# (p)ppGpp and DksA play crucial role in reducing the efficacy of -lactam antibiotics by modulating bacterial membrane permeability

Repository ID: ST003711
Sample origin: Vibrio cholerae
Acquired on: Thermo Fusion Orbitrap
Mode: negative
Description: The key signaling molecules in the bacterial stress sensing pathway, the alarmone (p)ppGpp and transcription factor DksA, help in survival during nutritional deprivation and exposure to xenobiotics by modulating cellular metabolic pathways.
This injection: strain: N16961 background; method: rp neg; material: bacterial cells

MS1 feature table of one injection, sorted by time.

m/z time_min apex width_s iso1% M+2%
142.9924 6.10 3.0e3 16 - -
146.9865 6.13 1.5e4 11 - -
92.0076 6.13 1.3e4 130 - -
208.9365 6.16 9.3e3 52 - -
98.9557 6.16 3.1e3 23 - -
96.9694 6.19 3.2e4 136 - -
113.9260 6.19 3.3e3 36 - -
365.8494 6.19 3.3e3 23 - -
207.9186 6.22 2.0e4 289 - -
211.9181 6.22 8.0e3 266 - -
198.9227 6.22 4.4e3 34 - -
297.9008 6.22 2.5e3 23 - -
155.0712 6.25 5.2e3 238 - -
201.0769 6.25 4.7e3 18 - -
324.8809 6.25 4.7e3 59 - -
205.9359 6.25 4.1e3 23 - -
302.9911 6.25 3.9e3 12 - -
233.0051 6.25 3.2e3 21 - -
96.9599 6.28 2.5e4 80 - -
136.8630 6.28 9.9e3 39 - -
507.8759 6.28 4.5e3 121 - -
128.8779 6.28 3.9e3 35 - -
230.8999 6.28 3.4e3 12 - -
389.8923 6.28 3.2e3 16 - -
113.9888 6.31 2.2e4 145 - -
173.5498 6.31 6.1e3 18 - -
201.8893 6.31 6.0e3 76 - -
149.0242 6.31 5.4e3 128 - -
456.8787 6.31 4.4e3 28 - -
188.9980 6.31 4.3e3 21 - -
164.9475 6.31 3.5e3 21 - -
259.0227 6.31 3.0e3 25 - -
243.1716 6.34 1.1e4 5 - -
393.8940 6.34 6.3e3 14 - -
427.2201 6.34 5.3e3 11 - -
224.9993 6.34 4.6e3 21 - -
193.9519 6.34 4.3e3 18 - -
203.9368 6.34 4.0e3 21 - -
298.8876 6.34 3.4e3 44 - -
150.9987 6.34 3.3e3 12 - -
131.9799 6.34 3.2e3 12 - -
193.0353 6.37 5.4e3 158 - -
433.8371 6.37 3.9e3 32 - -
141.0192 6.37 3.8e3 9 - -
227.0133 6.43 3.1e4 7 - -
511.8530 6.43 5.8e3 174 - -
365.8837 6.43 4.9e3 21 - -
307.8960 6.43 3.5e3 32 - -
292.9868 6.43 2.9e3 11 - -
367.0036 6.46 4.3e3 19 - -
159.9862 6.46 3.6e3 11 - -
444.8911 6.46 3.4e3 23 - -
174.8287 6.46 3.1e3 11 - -
286.9961 6.46 2.7e3 9 - -
128.9594 6.49 2.9e4 278 - -
91.2347 6.49 5.3e3 18 - -
595.8593 6.49 4.2e3 9 - -
222.9501 6.49 4.0e3 21 - -
139.0399 6.49 3.4e3 12 - -
121.0293 6.52 3.3e4 199 - -
152.9784 6.52 1.8e4 145 - -
112.9990 6.52 1.4e4 9 - -
417.8997 6.52 4.1e3 66 - -
101.9408 6.52 3.9e3 27 - -
469.8403 6.52 3.0e3 11 - -
321.9045 6.52 2.9e3 18 - -
192.9934 6.55 7.6e3 57 - -
113.0606 6.55 6.4e3 234 - -
227.9668 6.55 4.9e3 112 - -
176.9602 6.55 4.9e3 34 - -
147.9700 6.55 4.0e3 35 - -
174.8288 6.55 3.3e3 14 - -
520.8376 6.55 3.2e3 9 - -
437.8486 6.55 3.1e3 18 - -
320.9039 6.55 2.8e3 12 - -
358.1986 6.58 1.4e4 7 - -
219.9516 6.58 6.2e3 158 - -
324.9427 6.58 3.6e3 34 - -
324.8810 6.58 3.0e3 21 - -
130.9440 6.61 3.3e4 82 - -
153.0192 6.61 8.3e3 7 - -
169.0505 6.61 4.1e3 18 - -
143.1076 6.61 4.0e3 67 - -
218.9824 6.61 3.2e3 16 - -
221.0043 6.61 2.9e3 27 - -
179.0349 6.63 5.1e3 57 - -
528.8433 6.63 4.7e3 28 - -
163.0399 6.66 8.8e3 30 - -
238.9371 6.66 5.9e3 222 - -
270.9710 6.66 4.6e3 57 - -
289.9344 6.66 4.4e3 32 - -
169.0869 6.66 4.2e3 18 - -
235.9089 6.66 3.3e3 14 - -
112.0402 6.66 3.1e3 16 - -
138.9067 6.66 2.8e3 21 - -
91.2350 6.69 1.0e4 9 - -
330.2038 6.69 9.7e3 7 - -
90.7728 6.69 8.1e3 35 - -
136.8629 6.69 7.8e3 25 - -
468.8969 6.69 6.3e3 122 - -
90.7736 6.69 5.5e3 23 - -
76.9878 6.69 4.1e3 19 - -
385.9391 6.69 2.5e3 14 - -
159.0662 6.72 2.3e4 16 - -
91.0136 6.72 1.5e4 11 - -
114.0195 6.72 5.1e3 301 - -
159.9818 6.72 2.9e3 18 - -
180.8996 6.75 1.9e4 323 - -
311.1591 6.75 1.7e4 9 - -
182.8966 6.75 6.7e3 117 - -
205.9359 6.75 4.1e3 16 - -
217.9524 6.75 3.4e3 14 - -
141.0556 6.78 2.5e4 25 - -
199.8868 6.78 4.3e3 27 - -
304.9093 6.78 3.1e3 12 - -
92.0097 6.78 3.0e3 32 - -
606.0747 6.78 3.0e3 25 - -
147.9628 6.81 1.1e4 280 - -
150.9986 6.81 3.8e3 16 - -
155.0348 6.81 3.4e3 11 - -
606.6546 6.81 3.3e3 18 - -
279.8569 6.84 7.6e3 147 - -
222.9501 6.84 4.2e3 32 - -
381.8681 6.84 3.7e3 28 - -
207.9761 6.84 3.5e3 19 - -
325.9014 6.84 3.2e3 14 - -
114.9896 6.87 7.3e3 28 - -
73.0293 6.87 4.6e3 34 - -
233.0045 6.87 4.1e3 23 - -
667.8586 6.87 4.1e3 55 - -
127.0012 6.87 3.8e3 66 - -
126.9791 6.87 3.5e3 44 - -
230.9559 6.90 2.2e4 209 - -
344.1829 6.90 2.1e4 14 - -
179.0350 6.90 3.9e3 11 - -
85.0293 6.90 3.3e3 32 - -
141.0192 6.90 3.2e3 21 - -
617.2254 6.90 3.2e3 108 - -
446.8330 6.90 2.8e3 14 - -
280.9385 6.93 7.1e3 124 - -
136.8628 6.93 7.0e3 19 - -
174.8285 6.93 5.4e3 25 - -
128.8779 6.93 4.7e3 37 - -
181.9766 6.93 4.5e3 55 - -
396.9213 6.93 3.7e3 9 - -
385.8737 6.93 3.2e3 21 - -
439.0857 6.96 5.1e3 37 - -
297.9007 6.96 2.7e3 25 - -
148.9701 6.99 2.1e4 247 - -
91.0142 6.99 2.0e4 32 - -
187.9344 6.99 4.5e3 28 - -
433.8370 6.99 3.8e3 14 - -
403.8786 6.99 3.3e3 16 - -
428.8714 6.99 3.1e3 12 - -
90.9928 7.02 1.7e4 16 - -
113.9260 7.02 4.3e3 25 - -
193.0354 7.02 3.0e3 23 - -
154.0144 7.05 1.4e4 28 - -
230.9000 7.05 4.6e3 27 - -
203.9367 7.05 4.6e3 30 - -
198.9364 7.05 3.0e3 25 - -
566.9034 7.05 2.8e3 12 - -
168.9893 7.08 2.7e4 99 - -
165.0192 7.08 2.0e4 16 - -
112.9995 7.08 1.4e4 9 - -
456.8788 7.08 4.3e3 42 - -
172.9413 7.08 4.1e3 50 - -
229.9373 7.08 4.0e3 46 - -
387.8768 7.08 4.0e3 23 - -
666.8412 7.08 3.0e3 16 - -
728.2283 7.08 2.7e3 14 - -
479.8689 7.11 7.3e3 170 - -
147.9700 7.11 4.2e3 18 - -
221.9029 7.11 3.8e3 34 - -
424.9116 7.11 3.7e3 34 - -
330.2037 7.14 2.9e4 9 - -
172.8320 7.14 4.9e3 188 - -
257.0055 7.14 4.9e3 37 - -
385.9389 7.14 3.1e3 23 - -
384.2506 7.17 3.0e4 7 - -
207.0121 7.17 2.8e4 11 - -
374.2218 7.17 2.2e4 7 - -
227.9983 7.17 3.7e3 9 - -
150.9467 7.17 3.6e3 12 - -
185.1183 7.17 2.9e3 16 - -
90.9931 7.20 1.5e4 21 - -
212.9792 7.20 1.3e4 81 - -
169.0869 7.20 3.1e3 16 - -
248.8872 7.23 5.7e3 99 - -
146.9828 7.23 5.1e3 21 - -
145.9416 7.23 3.4e3 19 - -
154.9741 7.25 3.0e4 181 - -
131.0712 7.25 2.5e4 18 - -
172.0978 7.25 1.9e4 7 - -
140.9860 7.25 1.5e4 241 - -
444.2466 7.25 9.0e3 5 - -
447.9185 7.25 6.3e3 35 - -
136.8630 7.25 6.1e3 34 - -
306.9244 7.25 4.1e3 27 - -
640.8395 7.25 3.0e3 14 - -
